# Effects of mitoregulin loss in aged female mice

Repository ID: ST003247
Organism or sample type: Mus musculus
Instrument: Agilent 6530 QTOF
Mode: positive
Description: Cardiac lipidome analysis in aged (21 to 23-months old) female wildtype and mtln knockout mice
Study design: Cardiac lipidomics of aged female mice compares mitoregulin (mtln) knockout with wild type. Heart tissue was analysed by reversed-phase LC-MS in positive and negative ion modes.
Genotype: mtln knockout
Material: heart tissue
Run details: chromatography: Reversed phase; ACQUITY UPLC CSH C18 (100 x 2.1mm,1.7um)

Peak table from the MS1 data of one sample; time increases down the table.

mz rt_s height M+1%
916.471 520 3.4e3 67
1584.202 520 3.3e3 89
858.097 520 2.6e3 147
684.205 520 2.5e3 63
803.118 520 2.1e3 88
1203.418 520 2.0e3 93
572.402 520 2.0e3 127
1626.220 520 1.8e3 97
801.108 521 3.3e3 -
809.118 521 2.5e3 -
987.547 521 1.8e3 64
908.575 521 1.8e3 69
820.587 522 1.8e4 51
634.540 522 7.2e3 48
827.587 522 7.2e3 -
1007.604 522 6.9e3 65
673.490 522 5.8e3 73
798.606 522 5.8e3 -
818.587 522 4.1e3 57
807.621 522 2.1e4 51
878.587 522 7.2e3 60
868.563 522 2.5e3 64
584.524 522 1.9e3 -
895.576 523 4.6e3 55
842.577 523 2.0e3 61
696.648 523 1.8e3 -
860.615 524 4.1e3 -
960.495 524 3.3e3 53
986.547 524 2.4e3 -
829.566 524 1.9e3 -
824.111 524 2.0e3 47
660.556 525 1.5e4 45
818.612 525 3.0e3 -
1204.779 525 2.5e3 64
1453.118 525 2.3e3 98
639.497 525 1.9e3 58
886.626 526 1.7e3 66
665.511 527 1.2e4 45
852.597 527 3.6e3 48
857.589 527 3.0e3 -
731.588 527 2.5e3 -
904.604 527 1.9e3 72
1376.139 527 1.8e3 93
720.556 527 1.1e4 46
804.593 527 3.0e3 51
854.663 528 5.2e3 61
1231.051 528 2.0e3 84
566.552 529 2.0e4 39
691.530 529 9.9e3 46
808.592 529 8.7e3 -
686.574 529 7.3e3 50
653.657 529 6.8e3 45
667.672 529 3.8e3 60
707.503 529 3.7e3 -
604.507 529 3.3e3 45
1154.074 529 3.0e3 84
800.578 529 2.7e3 -
588.534 529 2.4e4 38
776.602 529 5.1e3 51
685.437 529 4.7e3 53
548.541 529 4.5e3 48
708.510 529 3.2e3 -
872.646 529 2.5e3 57
801.575 529 2.5e3 -
840.644 530 1.2e4 50
222.112 530 4.0e3 -
783.596 530 3.2e3 -
775.646 530 2.9e3 -
705.570 530 1.9e3 50
778.599 531 1.3e4 -
846.636 531 6.7e3 63
1181.039 531 6.2e3 82
432.245 531 2.0e3 35
1179.798 531 1.8e3 73
761.643 531 1.1e4 -
856.586 531 5.1e3 -
756.626 531 3.4e3 54
631.471 533 2.3e4 41
768.556 533 9.3e3 45
1208.009 533 9.3e3 80
877.653 533 2.0e3 -
733.543 533 1.7e3 -
717.563 534 1.2e4 46
712.609 534 3.2e3 46
852.627 534 2.1e3 -
692.618 534 1.7e3 -
786.609 534 8.8e3 -
1207.060 534 4.5e3 -
876.650 535 3.5e3 -
356.351 536 2.1e3 -
338.341 536 1.9e3 -
592.567 536 1.8e4 43
614.549 536 1.5e4 -
574.551 536 4.3e3 44
693.684 536 3.2e3 57
512.872 537 1.9e4 64
1024.733 537 1.7e4 63
1233.070 537 9.3e3 -
812.618 537 6.3e3 -
679.671 537 4.8e3 66
793.589 537 3.6e3 -
664.586 537 3.3e3 -
794.598 537 3.1e3 -
706.636 537 2.9e3 49
630.522 537 2.1e3 -
709.511 537 1.9e3 -
720.640 537 1.9e3 -
1260.034 538 1.7e4 87
831.693 538 1.2e4 53
833.611 538 7.5e3 -
813.673 538 5.6e3 -
874.668 538 5.5e3 62
805.671 538 4.9e3 -
853.665 538 3.2e3 -
776.628 539 1.2e4 -
828.640 539 6.7e3 61
1414.156 539 3.6e3 90
798.611 539 2.9e3 -
666.795 539 2.4e3 125
898.720 539 2.3e3 79
667.474 539 1.8e3 -
848.649 539 8.4e3 -
777.621 539 5.8e3 -
849.634 539 5.2e3 -
844.641 539 3.6e3 64
661.557 539 1.8e3 -
665.511 541 5.1e3 -
815.084 541 2.9e3 58
331.161 541 1.9e3 -
224.128 543 7.5e3 -
824.621 544 7.5e3 -
825.642 544 4.2e3 -
768.573 544 2.2e3 -
772.614 545 6.7e3 -
852.606 545 2.0e3 -
830.604 546 9.6e3 55
841.646 546 3.0e3 -
502.320 546 1.9e3 -
748.622 546 1.9e4 47
780.593 546 1.6e4 52
821.652 546 1.5e4 74
891.694 546 3.2e3 54
761.595 546 2.9e3 -
905.709 546 2.1e3 72
624.635 546 2.0e3 -
1608.172 546 1.9e3 93
605.585 547 1.8e4 39
626.515 547 9.4e3 42
1198.090 547 5.6e3 78
848.559 547 4.5e3 -
1130.127 547 3.3e3 75
1175.098 547 3.0e3 76
770.603 547 2.7e3 49
609.534 547 1.7e3 -
638.657 548 1.2e4 46
610.615 548 1.1e4 42
591.397 548 7.3e3 40
1152.108 548 5.0e3 79
664.671 548 4.6e3 46
866.661 548 4.0e3 57
680.697 548 1.9e3 46
603.523 549 5.2e3 -
662.572 549 3.2e3 -
590.552 549 2.1e3 39
663.567 549 2.0e3 -
682.476 549 1.8e3 -
679.432 550 1.3e4 -
667.529 550 6.0e3 44
683.500 551 2.7e3 63
717.389 551 2.0e3 60
100.112 552 2.2e3 -
211.193 554 2.4e3 -
718.607 554 2.0e3 53
654.461 554 1.2e4 76
317.145 554 6.6e3 16
239.224 554 3.4e3 -
1307.909 554 3.0e3 72
602.549 555 5.8e3 51
704.561 555 5.3e3 44
225.209 555 4.4e3 -
331.161 555 3.7e3 -
436.643 555 2.0e3 89
303.129 556 4.2e3 -
580.568 556 3.4e3 41
761.856 556 1.7e3 -
261.131 556 5.0e3 -
151.096 556 4.9e3 -
217.104 556 4.0e3 -
634.575 556 2.6e3 45
761.566 556 2.5e3 -
227.205 556 2.1e3 -
707.502 558 1.5e4 59
686.572 558 1.9e4 50
591.397 558 1.0e4 45
824.649 559 5.2e3 -
916.678 559 3.7e3 61
850.665 559 3.0e3 -
1177.781 559 1.9e3 89
731.569 560 4.9e3 -
775.657 560 2.5e3 -
1505.205 560 2.2e3 68
985.564 560 1.8e3 52
730.575 561 8.1e3 -
890.663 561 5.8e3 61
903.653 561 5.0e3 61
828.622 561 3.4e3 -
803.607 561 2.2e3 -
920.647 561 1.9e3 66
893.633 561 1.7e3 -
851.643 561 1.0e4 55
852.642 562 5.5e3 46
759.607 562 1.9e3 -
606.583 563 4.1e3 38
1228.993 563 2.4e3 148
1648.332 563 1.9e3 104
819.687 563 8.6e3 52
1600.337 563 8.1e3 90
1622.317 563 5.2e3 122
801.662 563 5.2e3 -
1626.344 563 3.5e3 89
531.478 563 3.0e3 -
1215.987 563 2.9e3 173
761.590 563 2.7e3 -
1593.256 563 1.9e3 96
1606.328 563 1.8e3 84
792.632 564 1.1e4 -
822.658 564 7.4e3 93
1574.324 564 6.4e3 91
1596.303 564 4.9e3 103
475.415 564 3.5e3 44
1603.324 564 2.7e3 83
830.582 564 2.5e3 -
532.479 564 1.7e3 -
823.660 565 4.1e3 67
1202.978 565 2.0e3 157
907.628 565 2.0e3 -
825.627 566 1.3e4 54
793.671 566 9.2e3 49
802.165 566 2.3e3 35
812.628 566 9.0e3 -
810.154 566 7.6e3 -
877.640 566 6.7e3 64
894.630 566 2.8e3 68
732.592 566 2.1e3 47
959.551 567 1.9e3 59
838.635 568 1.2e4 49
1076.673 568 3.4e3 71
758.221 568 3.1e3 78
569.434 568 3.0e3 47
861.665 568 2.2e3 63
867.618 568 1.7e3 57
842.664 568 5.9e3 60
1378.158 568 2.4e3 90
1147.752 568 1.9e3 -
591.496 570 1.0e4 40
782.597 570 8.1e3 47
796.051 570 4.6e3 96
586.540 570 3.7e3 50
856.586 570 3.6e3 52
607.469 570 3.1e3 44
778.577 570 2.9e3 -
1160.000 570 2.8e3 59
531.035 570 2.1e3 100
1404.170 570 1.8e3 105
756.590 571 1.1e4 46
1186.017 571 5.2e3 83
1147.620 571 3.3e3 -
1148.609 571 2.4e3 61
1226.738 572 1.7e4 98
633.486 572 1.0e4 48
415.212 572 4.8e3 -
1212.033 573 8.2e3 86
1198.706 573 4.0e3 99
866.662 573 2.4e3 74
892.677 573 2.2e3 -
1262.049 573 9.1e3 87
734.581 573 1.8e3 -
682.637 574 1.7e3 -
386.297 575 5.9e3 37
1312.064 575 4.9e3 107
732.646 575 3.2e3 -
744.648 575 2.5e3 57
385.297 576 1.2e4 46
688.589 576 5.5e3 61
690.601 576 4.4e3 47
773.602 576 2.0e3 -
693.548 576 8.3e3 44
709.523 576 2.5e3 59
1288.063 577 4.6e3 94
1239.054 577 3.4e3 43
719.577 578 2.0e3 -
659.502 579 1.2e4 -
1264.062 579 5.8e3 78
758.597 579 3.2e3 -
748.584 579 2.6e3 48
661.504 579 2.4e3 -
708.653 579 2.0e3 52
868.678 580 3.1e3 57
774.604 581 4.0e3 55
1237.102 581 5.7e3 -
816.690 581 5.5e3 -
576.571 582 4.5e3 53
810.623 582 4.1e3 -
832.657 582 4.0e3 57
1210.136 582 2.1e3 -
681.687 583 1.0e4 54
632.538 583 4.4e3 48
600.588 583 2.5e3 38
806.624 583 9.4e3 53
789.681 583 7.7e3 -
695.701 583 6.9e3 48
811.639 583 2.5e3 -
853.480 584 9.3e3 57
784.662 584 5.0e3 56
790.674 584 4.8e3 -
397.201 584 3.6e3 -
263.127 584 2.5e3 -
667.670 584 2.3e3 -
566.553 584 2.0e3 34
660.506 585 6.0e3 -
653.657 585 2.1e3 43
391.285 586 3.1e3 29
733.473 586 7.6e3 35
665.595 586 1.9e3 -
529.462 587 1.1e4 39
646.615 588 1.5e4 46
733.718 588 7.6e3 54
283.175 588 4.9e3 -
747.734 588 4.9e3 57
668.596 588 1.9e4 50
827.700 588 6.9e3 53
684.569 588 3.3e3 -
1289.154 588 3.1e3 -
626.606 588 2.0e3 -
628.600 588 2.0e3 61
719.702 588 1.8e3 -
620.599 589 2.3e4 44
707.703 589 1.1e4 49
1052.764 589 1.0e4 69
721.718 589 6.3e3 51
810.605 589 4.6e3 -
602.583 589 4.6e3 49
1288.183 589 2.1e3 -
526.887 590 1.2e4 65
891.652 590 3.6e3 65
833.704 590 2.9e3 -
1262.168 590 2.6e3 -
830.649 590 2.6e3 -
121.051 590 1.9e3 -
388.255 590 1.9e3 -
732.469 590 1.5e4 -
658.554 590 5.2e3 -
807.685 590 3.4e3 -
839.643 590 3.0e3 58
824.176 590 1.8e3 -
811.610 591 2.3e3 -
973.564 591 1.9e3 48
909.689 591 1.7e3 83
746.608 592 7.3e3 58
767.539 592 4.5e3 65
113.107 592 1.7e3 -
119.125 595 5.7e3 -
832.612 596 2.3e3 65
669.545 597 7.5e3 50
685.514 597 3.3e3 52
808.603 597 2.4e3 61
664.589 598 4.7e3 46
776.651 598 3.5e3 51
666.685 600 3.4e3 46
638.655 600 3.1e3 43
685.438 600 2.6e3 54
1208.169 600 1.7e3 81
104.134 600 5.7e3 -
631.555 600 3.8e3 48
445.984 601 2.1e3 74
668.476 602 8.2e3 79
669.977 602 2.8e3 -
241.220 602 1.9e3 -
261.131 604 7.1e3 15
211.193 605 3.2e3 -
305.157 605 2.6e3 -
318.147 605 1.7e3 -
225.209 605 6.5e3 18
217.104 605 6.4e3 -
239.224 606 5.3e3 21
413.267 606 2.1e3 -
317.145 607 1.1e4 -
709.717 607 1.8e3 48
187.060 607 1.8e3 -
630.580 608 1.4e4 40
608.598 608 7.1e3 46
331.160 608 6.6e3 -
820.665 608 3.1e3 -
758.592 608 2.2e3 56
918.688 608 2.0e3 59
173.078 608 1.7e3 -
227.205 609 2.4e3 -
662.606 610 1.9e3 -
634.430 610 1.7e3 36
619.429 610 2.0e3 -
